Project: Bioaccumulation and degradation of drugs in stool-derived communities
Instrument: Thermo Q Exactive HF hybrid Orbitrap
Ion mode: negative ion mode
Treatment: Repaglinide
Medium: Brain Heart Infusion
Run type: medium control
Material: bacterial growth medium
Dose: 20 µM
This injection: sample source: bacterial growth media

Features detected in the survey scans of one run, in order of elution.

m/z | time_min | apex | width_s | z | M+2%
383.145 | 1.42 | 1.5e5 | 9 | - | -
61.987 | 1.42 | 7.0e5 | 14 | - | -
156.041 | 1.42 | 6.1e5 | 7 | - | -
156.102 | 1.42 | 3.9e5 | 3 | - | -
487.184 | 1.42 | 3.3e5 | 5 | 1 | -
71.013 | 1.42 | 2.1e5 | 16 | - | -
226.085 | 1.42 | 2.1e5 | 5 | - | -
338.110 | 1.42 | 2.1e5 | 6 | - | -
421.173 | 1.42 | 1.7e5 | 4 | - | -
361.125 | 1.42 | 1.5e5 | 7 | - | -
99.044 | 1.42 | 1.4e5 | 10 | - | -
293.136 | 1.43 | 5.5e5 | 5 | - | -
182.996 | 1.43 | 5.0e5 | 11 | - | -
267.109 | 1.43 | 4.5e5 | 10 | - | -
167.001 | 1.43 | 2.9e5 | 9 | - | -
303.083 | 1.43 | 2.2e5 | 7 | - | -
142.050 | 1.43 | 2.2e5 | 13 | - | -
384.178 | 1.43 | 1.9e5 | 6 | - | -
156.058 | 1.43 | 1.9e5 | 3 | - | -
238.049 | 1.43 | 1.8e5 | 5 | - | -
158.070 | 1.43 | 1.6e5 | 7 | - | -
264.074 | 1.43 | 1.6e5 | 14 | - | -
344.146 | 1.43 | 1.4e5 | 7 | - | -
248.078 | 1.43 | 1.4e5 | 11 | - | -
271.021 | 1.43 | 1.3e5 | 24 | - | -
314.115 | 1.44 | 1.2e6 | 6 | 1 | -
411.225 | 1.44 | 5.9e5 | 10 | 1 | -
382.162 | 1.44 | 5.6e5 | 6 | 1 | -
222.974 | 1.44 | 4.5e5 | 13 | - | -
262.039 | 1.44 | 2.9e5 | 8 | - | -
388.188 | 1.44 | 2.4e5 | 7 | - | -
316.152 | 1.44 | 2.3e5 | 6 | - | -
438.200 | 1.44 | 2.3e5 | 6 | - | -
182.057 | 1.44 | 2.2e5 | 6 | - | -
336.130 | 1.44 | 1.9e5 | 7 | - | -
427.184 | 1.44 | 1.4e5 | 5 | - | -
135.054 | 1.45 | 5.2e5 | 11 | - | -
270.099 | 1.45 | 3.2e5 | 5 | - | -
225.152 | 1.45 | 2.2e5 | 3 | - | -
257.078 | 1.45 | 2.0e5 | 7 | - | -
395.146 | 1.45 | 1.7e5 | 7 | - | -
201.038 | 1.45 | 1.4e5 | 10 | - | -
156.073 | 1.45 | 1.3e5 | 5 | - | -
201.088 | 1.45 | 4.9e5 | 8 | - | -
359.146 | 1.45 | 2.5e5 | 6 | - | -
257.097 | 1.45 | 2.2e5 | 7 | - | -
259.001 | 1.45 | 2.0e5 | 29 | - | -
126.066 | 1.45 | 1.7e5 | 7 | - | -
246.065 | 1.46 | 2.4e5 | 6 | - | -
215.973 | 1.46 | 2.1e5 | 10 | - | -
213.088 | 1.46 | 1.8e5 | 9 | - | -
96.008 | 1.46 | 1.7e5 | 7 | - | -
198.077 | 1.46 | 1.6e5 | 15 | - | -
367.163 | 1.47 | 3.3e5 | 5 | - | -
313.141 | 1.47 | 3.1e5 | 5 | - | -
128.959 | 1.47 | 2.5e5 | 4 | - | -
96.959 | 1.47 | 2.1e5 | 7 | - | -
159.046 | 1.47 | 5.5e5 | 12 | - | -
332.021 | 1.47 | 2.5e5 | 9 | - | -
290.125 | 1.47 | 2.5e5 | 6 | - | -
137.024 | 1.47 | 1.5e5 | 42 | - | -
311.169 | 1.47 | 1.5e5 | 8 | - | -
298.104 | 1.47 | 1.4e5 | 5 | - | -
391.136 | 1.47 | 1.4e5 | 7 | - | -
270.059 | 1.47 | 1.4e5 | 7 | - | -
125.046 | 1.48 | 9.4e5 | 7 | - | -
113.008 | 1.48 | 3.0e5 | 4 | - | -
218.026 | 1.48 | 2.4e5 | 5 | - | -
339.123 | 1.48 | 2.3e5 | 5 | - | -
408.145 | 1.48 | 2.0e5 | 5 | - | -
410.161 | 1.48 | 1.9e5 | 7 | - | -
138.019 | 1.48 | 1.8e5 | 46 | - | -
232.975 | 1.49 | 2.0e5 | 13 | - | -
203.082 | 1.49 | 1.9e5 | 7 | - | -
245.045 | 1.49 | 1.6e5 | 8 | - | -
216.087 | 1.49 | 1.4e6 | 5 | 1 | -
246.088 | 1.49 | 5.2e5 | 6 | 1 | -
158.050 | 1.49 | 1.5e5 | 11 | - | -
274.130 | 1.49 | 1.5e5 | 9 | - | -
325.185 | 1.49 | 1.5e5 | 7 | - | -
263.071 | 1.50 | 1.1e6 | 18 | - | -
133.056 | 1.50 | 3.6e5 | 4 | - | -
259.094 | 1.50 | 1.6e5 | 18 | - | -
296.042 | 1.50 | 1.5e5 | 7 | - | -
248.033 | 1.51 | 4.8e5 | 5 | - | -
247.044 | 1.51 | 3.5e5 | 13 | - | -
156.032 | 1.51 | 2.8e5 | 5 | - | -
369.130 | 1.51 | 2.7e5 | 4 | - | -
275.095 | 1.51 | 1.5e5 | 10 | - | -
153.066 | 1.51 | 1.4e5 | 5 | - | -
380.114 | 1.51 | 1.3e5 | 3 | - | -
316.107 | 1.52 | 5.0e5 | 7 | 1 | -
250.030 | 1.52 | 1.7e5 | 5 | - | -
346.115 | 1.52 | 5.1e5 | 5 | - | -
326.049 | 1.52 | 4.8e5 | 4 | - | -
258.062 | 1.52 | 4.0e5 | 4 | - | -
152.035 | 1.52 | 3.6e5 | 5 | - | -
185.064 | 1.52 | 1.6e5 | 5 | - | -
235.926 | 1.52 | 1.5e5 | 36 | - | -
68.995 | 1.53 | 1.5e6 | 48 | - | -
454.184 | 1.53 | 4.7e5 | 5 | - | -
176.082 | 1.53 | 3.1e5 | 9 | - | -
333.083 | 1.53 | 2.7e5 | 7 | - | -
269.115 | 1.53 | 2.6e5 | 41 | - | -
125.035 | 1.53 | 1.5e5 | 8 | - | -
310.120 | 1.54 | 4.6e5 | 6 | 1 | -
179.034 | 1.54 | 1.8e5 | 17 | - | -
204.993 | 1.54 | 1.4e5 | 9 | - | -
196.072 | 1.54 | 6.0e5 | 6 | - | -
270.066 | 1.54 | 3.5e5 | 7 | - | -
199.061 | 1.54 | 2.8e5 | 14 | - | -
224.104 | 1.54 | 2.4e5 | 8 | - | -
300.073 | 1.54 | 1.7e5 | 5 | - | -
305.216 | 1.54 | 1.3e5 | 11 | - | -
248.024 | 1.55 | 4.4e5 | 7 | - | -
277.184 | 1.55 | 2.7e5 | 8 | - | -
291.200 | 1.55 | 2.3e5 | 8 | - | -
398.193 | 1.55 | 1.8e5 | 8 | - | -
183.041 | 1.55 | 1.6e5 | 8 | - | -
256.838 | 1.55 | 1.6e5 | 16 | - | -
376.181 | 1.56 | 2.9e5 | 6 | - | -
225.067 | 1.56 | 1.5e5 | 10 | - | -
424.176 | 1.56 | 6.2e5 | 5 | 1 | -
214.108 | 1.57 | 3.5e5 | 7 | - | -
430.220 | 1.57 | 1.5e5 | 8 | - | -
133.020 | 1.58 | 4.2e5 | 3 | - | -
189.033 | 1.59 | 9.5e5 | 6 | - | -
241.047 | 1.59 | 3.2e5 | 2 | - | -
184.043 | 1.59 | 2.8e5 | 6 | - | -
155.046 | 1.59 | 2.2e5 | 5 | - | -
232.939 | 1.59 | 1.9e5 | 5 | - | -
270.110 | 1.59 | 1.4e5 | 6 | - | -
215.104 | 1.59 | 7.9e5 | 8 | - | -
264.088 | 1.59 | 1.8e5 | 6 | - | -
357.079 | 1.59 | 1.4e5 | 13 | - | -
278.100 | 1.59 | 1.4e5 | 7 | - | -
362.092 | 1.59 | 1.4e5 | 5 | - | -
431.161 | 1.59 | 1.3e5 | 5 | - | -
228.033 | 1.60 | 1.5e6 | 5 | 1 | -
191.001 | 1.60 | 3.5e5 | 5 | - | -
321.109 | 1.60 | 3.3e5 | 5 | - | -
133.024 | 1.60 | 3.2e5 | 4 | - | -
500.225 | 1.60 | 2.4e5 | 6 | 1 | -
313.131 | 1.60 | 2.1e5 | 6 | - | -
165.019 | 1.60 | 2.0e5 | 17 | - | -
302.092 | 1.60 | 1.9e5 | 3 | - | -
236.056 | 1.61 | 6.8e5 | 5 | 1 | -
127.000 | 1.61 | 3.2e5 | 9 | - | -
314.136 | 1.61 | 1.8e5 | 9 | - | -
209.066 | 1.61 | 1.5e5 | 12 | - | -
306.120 | 1.61 | 1.3e5 | 5 | - | -
177.022 | 1.61 | 9.6e5 | 7 | - | -
393.134 | 1.61 | 7.3e5 | 5 | 1 | -
268.105 | 1.61 | 6.1e5 | 5 | - | -
362.149 | 1.61 | 5.5e5 | 7 | 1 | 30
222.063 | 1.61 | 5.5e5 | 5 | - | -
440.166 | 1.61 | 4.6e5 | 6 | - | -
389.168 | 1.61 | 3.9e5 | 4 | - | -
128.071 | 1.61 | 3.8e5 | 6 | - | -
261.079 | 1.61 | 3.6e5 | 3 | - | -
249.043 | 1.61 | 3.4e5 | 5 | - | -
470.161 | 1.61 | 2.8e5 | 6 | - | -
478.186 | 1.61 | 2.8e5 | 4 | - | -
263.104 | 1.61 | 2.5e5 | 5 | - | -
187.022 | 1.61 | 2.4e5 | 5 | - | -
460.230 | 1.61 | 2.4e5 | 10 | - | -
147.026 | 1.61 | 2.2e5 | 5 | - | -
381.116 | 1.61 | 1.9e5 | 6 | - | -
292.997 | 1.61 | 1.7e5 | 3 | - | -
522.177 | 1.61 | 1.6e5 | 3 | - | -
171.066 | 1.61 | 1.4e5 | 4 | - | -
345.038 | 1.61 | 1.3e5 | 7 | - | -
217.013 | 1.61 | 1.3e5 | 7 | - | -
101.024 | 1.62 | 8.0e5 | 5 | - | -
247.063 | 1.62 | 7.3e5 | 3 | - | -
188.056 | 1.62 | 7.1e5 | 11 | - | -
170.023 | 1.62 | 4.8e5 | 5 | - | -
446.215 | 1.62 | 2.5e5 | 5 | - | -
159.007 | 1.62 | 2.4e5 | 15 | - | -
383.144 | 1.62 | 2.3e5 | 5 | - | -
80.964 | 1.62 | 2.2e5 | 6 | - | -
286.062 | 1.62 | 2.1e5 | 2 | - | -
134.484 | 1.62 | 1.9e5 | 5 | - | -
133.611 | 1.62 | 1.7e5 | 3 | - | -
240.070 | 1.62 | 1.6e5 | 6 | - | -
653.353 | 1.62 | 1.4e5 | 5 | - | -
242.176 | 1.62 | 1.4e5 | 6 | - | -
403.172 | 1.62 | 1.4e5 | 9 | - | -
621.327 | 1.62 | 1.3e5 | 6 | - | -
254.089 | 1.63 | 9.6e5 | 3 | - | -
61.987 | 1.63 | 9.0e5 | 20 | - | -
129.019 | 1.63 | 6.4e5 | 7 | - | -
218.960 | 1.63 | 5.1e5 | 5 | - | -
197.042 | 1.63 | 3.6e5 | 5 | - | -
457.231 | 1.63 | 2.1e5 | 8 | - | -
246.067 | 1.63 | 2.0e5 | 3 | - | -
189.040 | 1.63 | 1.9e5 | 15 | - | -
172.020 | 1.63 | 1.8e5 | 5 | - | -
402.188 | 1.63 | 1.7e5 | 5 | - | -
174.023 | 1.63 | 1.6e5 | 8 | - | -
